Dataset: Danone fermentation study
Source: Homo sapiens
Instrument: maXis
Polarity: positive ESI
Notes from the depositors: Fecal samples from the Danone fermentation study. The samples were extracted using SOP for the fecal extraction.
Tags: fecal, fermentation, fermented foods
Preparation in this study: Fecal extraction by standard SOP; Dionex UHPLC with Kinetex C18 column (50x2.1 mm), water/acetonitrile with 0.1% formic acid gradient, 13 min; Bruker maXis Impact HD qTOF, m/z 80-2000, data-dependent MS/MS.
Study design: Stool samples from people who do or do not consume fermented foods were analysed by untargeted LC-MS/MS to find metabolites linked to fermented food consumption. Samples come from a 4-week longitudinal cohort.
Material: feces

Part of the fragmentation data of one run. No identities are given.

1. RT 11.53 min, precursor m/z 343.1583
 Peak m/z   rel_int
===================
  95.0504         6
 105.0344        10
 163.0738       100
 164.0787        18
 204.9713         5
 259.9731         5
 268.9286         5
 298.8726         5
 310.8870         5
 320.1369         6

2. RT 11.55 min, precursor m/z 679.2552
 Peak m/z   rel_int
===================
 337.0991        36
 338.1140        12
 343.1455         8
 365.1364       100
 366.1323        24
 394.0977        12
 410.9125         9
 540.4698        11
 566.7828        10
 613.2604        12

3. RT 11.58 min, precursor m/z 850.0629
 Peak m/z   rel_int
===================
 105.0318         7
 149.0507         9
 210.9221         8
 241.9438         8
 411.9383         7
 564.0034         9
 675.9653        17
 695.9852         9
 808.0015       100
 809.0009        21

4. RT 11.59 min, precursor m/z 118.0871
 Peak m/z   rel_int
===================
  76.9315        11
  94.9406         9
 105.9969         7
 113.9667         7
 118.0856       100

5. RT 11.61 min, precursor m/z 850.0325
 Peak m/z   rel_int
===================
 163.9709         8
 245.9350        10
 273.0974         9
 332.7580        10
 543.9547         8
 563.9838        19
 585.5425         8
 725.6923        10
 808.0010       100
 809.0113        17

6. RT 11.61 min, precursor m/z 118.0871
 Peak m/z   rel_int
===================
  76.9317        17
  94.9421        12
 108.9586         9
 118.0868       100

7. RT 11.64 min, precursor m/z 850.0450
 Peak m/z   rel_int
===================
 234.9710        10
 245.9348         9
 319.9325         9
 628.5445         9
 675.9917        23
 676.9984        11
 697.9171         9
 807.9981       100
 809.0059        21
 850.0428        15

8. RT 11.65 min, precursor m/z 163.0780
 Peak m/z   rel_int
===================
 104.9504         8
 105.0345        60
 117.9819         8
 126.9607         7
 135.1003         8
 145.9313        10
 163.0751       100

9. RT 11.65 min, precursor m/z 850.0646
 Peak m/z   rel_int
===================
  83.0194        13
 175.9897        12
 523.9499        12
 558.7179         9
 594.9960         9
 655.9949        16
 711.2909         8
 808.0056       100
 808.4869         8
 809.0054        17

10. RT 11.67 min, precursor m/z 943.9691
 Peak m/z   rel_int
===================
  97.0257        55
 134.0731        48
 233.0794        73
 444.7163       100
 571.8348        61
 622.6625        75
 627.2406        57
 632.6329        55
 795.4614        52
 810.5507        52

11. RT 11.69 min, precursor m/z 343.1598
 Peak m/z   rel_int
===================
 105.0337        46
 106.0378         5
 149.0564         8
 153.9874         5
 163.0742       100
 164.0751        14
 203.0004         5
 226.8771         7
 311.0029         8
 322.8558         5

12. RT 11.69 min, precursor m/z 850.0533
 Peak m/z   rel_int
===================
 337.1092        11
 350.9384         8
 655.9663         9
 661.6771         9
 675.9749         9
 774.8408        10
 808.0009       100
 809.0142        16
 810.0200         9
 850.0466        18

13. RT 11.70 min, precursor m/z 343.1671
 Peak m/z   rel_int
===================
 105.0324        17
 114.9600         5
 163.0754       100
 164.0784        10
 219.9743         5
 220.0084         5
 238.9142         6
 302.9849         7
 318.3734         5
 324.8499         9

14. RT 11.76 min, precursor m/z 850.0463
 Peak m/z   rel_int
===================
 254.9700         7
 451.9564         9
 543.9501         7
 563.9814         8
 635.9659         7
 675.9884        12
 807.9999       100
 808.9886         6
 810.0222         8
 850.0439        13

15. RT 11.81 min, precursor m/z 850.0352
 Peak m/z   rel_int
===================
 215.9811         9
 233.9292        10
 655.9722        13
 675.9796        22
 756.8635         9
 807.8648         9
 808.0043       100
 808.9951        31
 809.1835        10
 814.1271         9

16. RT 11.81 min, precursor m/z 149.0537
 Peak m/z   rel_int
===================
 105.0322       100
 106.0419         6
 106.9833         8
 122.0203         6
 134.0930         6
 135.1021        36
 140.9541         5

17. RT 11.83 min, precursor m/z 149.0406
 Peak m/z   rel_int
===================
 105.0322       100
 106.0382        10
 120.0796         7
 121.0668        11
 122.0251        15
 131.9994        10
 134.0912        11
 135.1050        38
 142.9181        13

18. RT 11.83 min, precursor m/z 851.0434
 Peak m/z   rel_int
===================
 328.9796        10
 471.9616         8
 523.9484         8
 543.9550         7
 675.9835         9
 694.9985         8
 695.3559         8
 711.7712         9
 808.0071       100
 809.0245        12

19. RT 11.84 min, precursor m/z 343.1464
 Peak m/z   rel_int
===================
  99.0085         4
 105.0337        42
 163.0330         5
 163.0736       100
 164.0771        16
 229.9422         3
 239.0058         4
 268.8857         6
 300.8849         4
 341.2646         4

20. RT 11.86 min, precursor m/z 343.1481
 Peak m/z   rel_int
===================
 105.0338        41
 162.9683         5
 163.0739       100
 164.0809        14
 280.0986         4
 283.0244         5
 283.2471         5
 298.3243         4
 321.9025         4
 322.0119         5

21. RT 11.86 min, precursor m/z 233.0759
 Peak m/z   rel_int
===================
 105.0341        17
 168.9179        10
 168.9642         8
 170.9114        10
 186.9342         8
 188.9260        11
 197.0097        10
 210.9370         8
 214.9328         8
 233.0788       100

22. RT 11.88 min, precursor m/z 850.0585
 Peak m/z   rel_int
===================
 175.9873         8
 245.9370        13
 267.0159         8
 412.1779        14
 451.9467        11
 460.9748         8
 653.8187         8
 675.9789        12
 808.0008       100
 809.0084        23

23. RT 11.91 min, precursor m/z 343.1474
 Peak m/z   rel_int
===================
  91.0563         4
 105.0323        13
 125.0345         4
 159.9686         4
 163.0468         8
 163.0739       100
 164.0753        24
 187.0105         6
 197.0088         4
 263.0477         5

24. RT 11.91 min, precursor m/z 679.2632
 Peak m/z   rel_int
===================
 337.1038        50
 338.1053        14
 340.7369         7
 353.2061         7
 365.1353       100
 366.1452        15
 368.1295         7
 393.8826         7
 506.9226         7
 652.9629         7

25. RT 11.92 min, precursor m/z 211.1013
 Peak m/z   rel_int
===================
 105.0339        70
 106.0444        11
 130.0881         9
 135.0840         9
 149.0594       100
 150.0705        13
 193.1447        13
 195.0992         8
 199.0415         9
 200.1646        10

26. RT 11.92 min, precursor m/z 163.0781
 Peak m/z   rel_int
===================
  77.0372         8
 105.0330        28
 139.9824        12
 147.1041         6
 160.9673         8
 163.0753       100

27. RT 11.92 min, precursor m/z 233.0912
 Peak m/z   rel_int
===================
 105.0330       100
 171.9683        41
 197.0129        84
 207.0506        43
 210.9321        67
 214.9588        39
 215.0170        36
 217.9195        73
 218.0719        83
 227.9599        34

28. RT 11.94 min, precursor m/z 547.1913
 Peak m/z   rel_int
===================
 115.9594        16
 233.0802        12
 258.9580        11
 330.9726        10
 337.0375        11
 337.1026       100
 338.1122        39
 526.9930        69
 529.1696        11
 537.0053        12

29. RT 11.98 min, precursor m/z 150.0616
 Peak m/z   rel_int
===================
  77.0374        15
  90.0198        15
 105.0311       100
 106.0373        31
 107.0663        18
 121.0835        13
 135.0633        18
 135.1032        64
 144.9965        14
 150.0631        47

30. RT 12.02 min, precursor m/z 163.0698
 Peak m/z   rel_int
===================
  77.0389        12
 105.0319       100
 117.9831         9
 122.0220        21
 139.0196        13
 139.9789        11
 143.9570        16
 154.9442        20
 156.9480        14
 159.9666        13
